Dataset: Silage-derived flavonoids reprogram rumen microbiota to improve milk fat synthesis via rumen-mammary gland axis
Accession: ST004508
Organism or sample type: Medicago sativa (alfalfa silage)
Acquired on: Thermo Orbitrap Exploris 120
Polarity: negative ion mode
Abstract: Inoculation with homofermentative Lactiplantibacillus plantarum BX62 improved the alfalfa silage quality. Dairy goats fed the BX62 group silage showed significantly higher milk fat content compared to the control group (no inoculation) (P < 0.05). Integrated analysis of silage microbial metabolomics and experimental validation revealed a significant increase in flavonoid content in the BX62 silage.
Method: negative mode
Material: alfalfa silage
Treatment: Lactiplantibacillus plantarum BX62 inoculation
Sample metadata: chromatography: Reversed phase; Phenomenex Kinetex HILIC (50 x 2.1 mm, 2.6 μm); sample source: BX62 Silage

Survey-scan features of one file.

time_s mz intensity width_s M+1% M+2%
215 537.261 1.2e6 3 - -
215 687.272 1.1e6 3 - -
215 315.143 1.0e6 7 - -
215 281.175 9.7e5 2 - -
215 283.060 3.1e6 3 - -
215 531.206 2.9e6 4 35 -
215 567.185 2.3e6 2 - -
215 723.175 2.1e6 5 47 -
215 389.049 1.2e6 3 - -
215 697.266 1.2e6 2 79 -
215 420.259 1.2e6 3 - -
215 486.245 7.3e6 4 51 -
215 284.149 4.1e6 3 - -
215 393.240 4.0e6 3 28 33
215 417.284 3.7e6 4 26 -
215 829.308 3.7e6 3 91 -
215 662.113 3.5e6 3 65 -
215 361.055 3.1e6 3 - -
215 627.279 3.0e6 3 42 -
215 239.128 2.6e6 6 - -
215 301.107 2.5e6 3 - -
215 373.258 2.4e6 11 - -
215 601.262 2.3e6 3 39 -
215 589.144 2.2e6 3 - -
215 895.393 2.1e6 24 57 -
215 625.262 2.0e6 3 - -
215 1059.497 1.9e6 4 75 -
215 755.213 1.6e6 3 - -
215 398.979 1.5e6 3 - -
215 416.991 1.5e6 3 - -
215 603.276 1.4e6 3 - -
215 70.567 1.4e6 3 - -
215 419.216 1.3e6 4 - -
215 621.100 1.3e6 2 - -
215 74.765 1.2e6 3 - -
215 445.243 1.2e6 5 - -
215 135.044 1.2e6 6 - -
215 340.185 1.2e6 6 - -
216 442.243 7.7e6 5 25 -
216 943.487 5.6e6 4 60 18
216 755.144 5.6e6 5 36 -
216 831.471 5.5e6 3 41 -
216 1015.508 5.3e6 4 45 22
216 623.196 4.7e6 4 30 -
216 811.446 2.9e6 4 49 -
216 356.169 2.4e6 3 - -
216 313.128 2.2e6 5 - -
216 645.254 1.8e6 5 - -
216 357.263 1.7e6 3 - -
216 325.063 1.4e6 3 - -
216 223.096 1.3e6 6 - -
216 1111.507 1.3e6 1 - -
216 715.129 1.3e6 2 - -
216 536.117 1.2e6 3 - -
216 753.367 1.1e6 3 - -
216 661.118 1.1e6 1 - -
216 1081.496 3.7e6 2 54 -
216 398.253 2.7e6 4 - -
216 951.195 2.0e6 2 56 -
216 281.138 2.0e6 4 - -
216 364.995 1.6e6 4 - -
216 359.242 1.5e6 8 - -
216 259.154 1.3e6 5 - -
216 456.294 1.3e6 8 - -
216 839.440 1.2e6 3 - -
216 179.107 1.2e6 2 - -
217 478.229 4.9e6 3 54 -
217 300.180 4.8e6 3 15 -
217 606.248 4.6e6 2 87 -
217 651.089 3.8e6 3 - -
217 551.239 2.8e6 3 61 -
217 340.211 2.2e6 3 - -
217 297.039 1.9e6 9 - -
217 819.248 1.6e6 1 - -
217 793.295 1.6e6 2 - -
217 412.209 1.5e6 2 - -
217 653.087 1.3e6 2 - -
217 942.469 1.1e6 3 - -
217 342.189 1.1e6 2 - -
217 458.141 1.1e6 3 - -
217 448.235 1.1e6 6 - -
217 597.235 1.1e6 1 - -
217 141.016 9.7e5 3 - -
217 434.221 5.9e6 3 45 -
217 519.184 4.6e6 2 27 -
217 632.284 3.8e6 4 80 -
217 555.162 3.2e6 2 28 43
217 398.710 3.1e6 8 - -
217 643.271 2.9e6 3 71 -
217 378.045 1.9e6 2 - -
217 579.206 1.8e6 2 - -
217 125.060 1.6e6 3 - -
217 402.165 1.6e6 5 - -
217 270.170 1.5e6 2 - -
217 375.274 1.4e6 5 - -
217 358.176 1.2e6 6 - -
217 441.260 1.1e6 4 - -
217 500.243 9.8e5 3 - -
217 605.083 8.3e6 1 - -
217 631.106 3.6e6 2 51 -
217 974.501 2.3e6 4 - -
217 987.475 2.2e6 5 42 -
217 338.172 2.1e6 2 - -
217 778.794 1.5e6 2 - -
217 677.351 1.5e6 4 - -
217 693.237 1.4e6 4 - -
217 119.050 1.4e6 2 - -
217 396.195 1.2e6 3 - -
217 485.721 1.0e6 2 - -
218 664.271 6.3e6 2 53 -
218 515.229 5.4e6 3 61 -
218 621.078 5.0e6 2 37 -
218 328.175 4.5e6 4 - -
218 231.159 4.5e6 3 - -
218 651.133 4.4e6 4 43 -
218 342.154 3.2e6 3 - -
218 273.133 3.0e6 3 - -
218 376.178 2.7e6 4 - -
218 576.237 2.2e6 2 45 -
218 617.781 2.1e6 6 - -
218 443.227 2.0e6 6 - -
218 463.102 1.1e6 2 - -
218 264.123 7.1e6 3 14 -
218 1051.485 4.4e6 2 67 25
218 1067.481 3.3e6 2 78 -
218 799.297 3.1e6 2 130 -
218 672.269 2.9e6 3 60 -
218 756.278 2.7e6 4 60 -
218 405.200 2.6e6 5 73 -
218 662.627 2.1e6 2 - -
218 921.184 2.1e6 2 - -
218 469.075 2.0e6 4 - -
218 596.256 1.4e6 4 - -
218 789.238 1.3e6 1 - -
218 1103.486 1.3e6 4 - -
218 314.195 1.2e6 3 - -
218 477.081 1.2e6 3 - -
218 864.812 1.2e6 2 - -
218 473.204 1.1e6 5 - -
218 448.069 1.1e6 3 - -
218 620.245 9.6e5 2 - -
218 726.268 7.3e6 2 87 -
218 305.021 7.3e6 3 16 29
218 628.261 6.3e6 3 78 -
218 575.073 5.2e6 3 36 46
218 209.117 5.1e6 3 - -
218 401.086 4.6e6 4 28 -
218 399.273 4.2e6 4 25 -
218 211.024 4.2e6 3 - -
218 807.294 4.1e6 1 60 -
218 971.441 3.2e6 2 46 -
218 234.112 3.0e6 3 - -
218 368.969 2.4e6 3 - -
218 335.152 1.9e6 3 - -
218 485.218 1.8e6 3 - -
218 906.309 1.8e6 2 127 -
218 117.031 1.7e6 3 - -
218 595.255 1.6e6 3 - -
218 573.266 1.5e6 7 - -
218 937.179 1.5e6 3 - -
218 534.174 1.4e6 1 - -
218 387.237 1.4e6 16 - -
218 584.234 1.4e6 1 - -
218 335.134 1.3e6 7 - -
218 241.143 1.2e6 7 - -
218 289.082 1.1e6 6 - -
218 719.261 9.6e5 2 - -
219 321.016 6.6e6 3 19 31
219 785.154 5.8e6 4 47 -
219 332.038 4.7e6 4 - -
219 117.034 3.4e6 3 - -
219 675.252 2.7e6 2 77 -
219 299.090 2.6e6 5 - -
219 334.164 2.4e6 2 - -
219 427.126 2.3e6 4 - -
219 71.260 2.1e6 2 - -
219 617.090 1.6e6 2 - -
219 343.105 1.5e6 6 - -
219 770.276 1.4e6 3 - -
219 401.101 1.2e6 3 - -
219 516.232 1.2e6 2 - -
219 443.728 1.2e6 5 - -
219 443.190 1.2e6 4 - -
219 550.170 1.1e6 1 - -
219 899.316 9.8e5 2 - -
219 348.034 7.5e6 4 15 -
219 361.091 4.0e6 3 24 -
219 869.450 3.9e6 5 54 -
219 670.123 2.8e6 3 66 -
219 371.242 2.3e6 6 - -
219 914.306 2.2e6 2 55 -
219 691.752 2.2e6 2 - -
219 384.964 1.9e6 3 - -
219 575.128 1.7e6 4 - -
219 490.279 1.5e6 5 - -
219 385.149 1.3e6 5 - -
219 669.180 1.2e6 4 - -
219 678.120 1.2e6 2 - -
219 913.440 1.1e6 4 - -
219 494.739 9.7e5 5 - -
219 690.258 8.1e6 3 72 -
219 391.068 7.9e6 4 24 -
219 415.065 6.9e6 5 25 -
219 343.080 4.3e6 3 - -
219 683.248 4.1e6 3 70 -
219 587.081 3.8e6 3 38 -
219 742.263 3.7e6 3 74 -
219 273.039 3.6e6 3 - -
219 296.128 2.5e6 3 - -
219 611.247 2.0e6 3 58 -
219 682.262 1.9e6 3 84 -
219 545.224 1.9e6 4 - -
219 778.274 1.3e6 2 - -
219 635.249 1.0e6 3 - -
219 354.190 1.0e6 3 - -
220 399.164 8.0e6 5 - -
220 845.450 7.9e6 4 50 18
220 636.258 5.6e6 4 87 -
220 404.211 3.7e6 4 34 -
220 609.233 1.8e6 4 - -
220 1001.456 1.5e6 2 - -
220 392.159 1.3e6 3 - -
220 811.169 1.2e6 4 - -
220 841.278 1.0e6 2 - -
220 543.209 1.0e6 6 - -
220 459.091 1.0e6 3 - -
220 475.160 1.0e6 1 - -
220 367.042 1.0e6 3 - -
220 446.220 7.0e6 3 23 -
220 225.112 5.6e6 4 - -
220 555.231 5.5e6 3 64 -
220 339.143 4.0e6 4 26 -
220 500.224 3.3e6 3 38 -
220 553.075 3.1e6 3 34 -
220 436.149 2.1e6 3 - -
220 530.234 1.9e6 4 - -
220 701.408 1.6e6 7 42 -
220 181.123 1.3e6 4 - -
220 891.174 1.1e6 2 - -
221 827.440 7.6e6 5 49 -
221 422.222 5.0e6 4 46 -
221 499.180 4.4e6 4 28 -
221 617.280 3.8e6 6 - -
221 725.133 3.6e6 5 35 -
221 907.170 1.7e6 2 - -
221 221.081 1.3e6 4 - -
221 278.138 1.3e6 6 - -
221 387.131 5.4e6 4 18 -
221 572.263 4.0e6 7 66 -
221 467.227 1.8e6 9 - -
221 363.237 1.5e6 5 - -
221 501.197 1.4e6 3 - -
221 669.272 1.2e6 4 - -
221 317.149 1.1e6 3 - -
221 401.252 1.1e6 5 - -
221 358.222 9.8e5 3 - -
221 257.138 4.6e6 4 - -
221 362.063 4.3e6 4 - -
221 327.181 3.7e6 5 - -
221 841.419 3.5e6 3 50 -
221 371.091 2.6e6 3 - -
221 416.264 1.8e6 4 - -
221 342.199 1.7e6 7 - -
221 311.054 1.4e6 2 - -
221 214.144 1.4e6 3 - -
221 645.309 1.2e6 3 66 -
221 268.096 1.1e6 2 - -
221 406.188 1.1e6 3 - -
221 1081.496 1.0e6 3 - -
222 927.452 7.6e6 3 48 17
222 347.058 3.6e6 3 23 -
222 829.453 2.2e6 6 38 -
222 447.193 9.5e5 10 - -
222 310.058 7.2e6 3 43 -
222 621.122 6.4e6 4 35 -
222 305.174 3.5e6 4 - -
222 356.206 2.8e6 4 - -
222 625.357 2.5e6 5 39 -
222 286.164 1.9e6 3 - -
222 330.191 1.7e6 3 - -
222 463.224 1.6e6 2 57 -
222 493.113 1.6e6 3 - -
222 297.169 1.2e6 4 - -
222 601.263 1.2e6 4 69 -
222 406.206 1.0e6 5 - -
222 271.154 6.5e6 6 - -
222 213.112 6.4e6 3 - -
222 484.230 6.2e6 4 44 -
222 613.263 5.6e6 3 31 -
222 297.076 4.2e6 3 23 -
222 667.258 3.7e6 4 39 -
222 249.148 2.6e6 3 - -
222 243.159 2.2e6 4 - -
222 597.269 1.9e6 3 - -
222 362.564 1.7e6 4 - -
222 610.289 1.7e6 4 62 -
222 537.102 1.7e6 4 - -
222 359.162 1.7e6 3 - -
222 312.174 1.4e6 4 - -
222 386.179 1.3e6 3 - -
222 567.173 1.2e6 4 - -
222 422.274 1.1e6 4 - -
222 708.287 1.0e6 1 109 -
223 255.065 7.4e6 3 16 -
223 191.070 7.2e6 3 11 -
223 257.175 4.9e6 4 17 -
223 500.243 3.5e6 3 61 -
223 398.073 3.0e6 6 44 -
223 651.409 2.7e6 3 43 -
223 281.044 2.5e6 3 - -
223 386.253 2.0e6 4 - -
223 587.269 1.7e6 8 67 -
223 357.144 1.0e6 2 - -
223 795.954 1.0e6 2 - -
223 687.503 9.7e5 5 - -
223 271.096 2.7e6 3 - -
223 377.068 2.2e6 4 41 -
223 809.428 1.6e6 6 - -
223 627.279 1.2e6 5 - -
223 379.187 1.0e6 6 - -
223 485.074 7.0e6 4 17 -
223 685.414 6.0e6 5 42 -
223 339.179 5.8e6 5 27 -
223 72.827 3.5e6 2 - -
223 197.117 3.1e6 5 - -
223 397.203 2.7e6 3 42 -
223 409.219 2.5e6 5 - -
223 657.290 1.9e6 4 40 -
223 287.185 1.8e6 3 - -
223 876.469 1.5e6 4 117 -
223 317.030 1.4e6 4 - -
223 430.279 1.4e6 4 - -
223 425.197 1.4e6 9 - -
223 617.307 1.3e6 3 - -
223 385.175 1.3e6 4 - -
223 72.939 1.1e6 3 - -
223 412.194 1.1e6 3 - -
223 441.170 1.1e6 3 - -
223 171.102 1.1e6 29 - -
223 81.805 1.0e6 4 - -
224 677.422 5.6e6 3 39 15
224 271.190 1.5e6 3 - -
224 611.231 1.4e6 4 - -
224 295.052 1.3e6 4 - -
224 679.365 1.2e6 4 - -
224 471.586 1.2e6 8 - -
224 314.204 1.1e6 4 - -
224 458.273 1.0e6 4 - -
224 347.242 7.0e6 4 22 -
224 427.141 6.4e6 4 34 26
224 669.419 6.3e6 7 43 28
224 355.248 2.0e6 4 - -
224 876.476 1.7e6 3 105 -
225 267.065 7.0e6 3 16 -
225 432.074 5.4e6 4 23 -
225 441.084 4.8e6 4 22 -
225 391.215 4.3e6 5 - -
225 927.498 2.7e6 3 59 -
225 377.089 2.7e6 5 - -
225 307.044 2.0e6 5 - -
225 681.144 1.7e6 3 - -
225 595.285 1.7e6 6 66 -
225 459.258 1.5e6 17 - -
225 326.066 1.5e6 4 - -
225 437.242 1.4e6 3 - -
225 273.133 1.2e6 3 - -
225 285.170 1.2e6 4 - -
225 478.092 1.1e6 7 - -
225 993.997 1.1e6 1 - -
225 383.569 1.1e6 6 - -
225 591.111 1.1e6 2 - -
225 663.226 1.0e6 3 - -
225 373.056 1.0e6 4 - -
225 328.194 9.9e5 3 - -
225 522.243 9.7e5 4 - -
225 672.276 9.6e5 3 80 -
225 441.210 9.6e5 3 - -
225 667.222 4.8e6 4 43 -
225 388.085 2.5e6 4 30 -
225 481.233 2.3e6 3 - -
225 259.154 1.9e6 3 - -
225 529.279 1.4e6 3 - -
225 299.090 1.1e6 3 - -
225 615.278 1.1e6 2 - -
225 340.211 1.1e6 3 - -
225 453.248 1.1e6 4 - -
225 344.169 1.0e6 3 - -
225 287.055 4.1e6 3 - -
225 993.479 3.5e6 4 47 39
225 653.425 2.7e6 6 39 -
225 412.268 2.4e6 5 - -
225 359.679 2.1e6 23 - -
225 333.107 1.6e6 4 39 -
225 1008.503 1.3e6 3 123 -
225 1017.520 1.3e6 4 - -
225 693.355 1.1e6 5 88 -
226 941.470 4.9e6 4 - -
226 295.154 3.6e6 3 - -
226 390.191 3.1e6 3 26 -
226 949.486 3.1e6 4 82 -
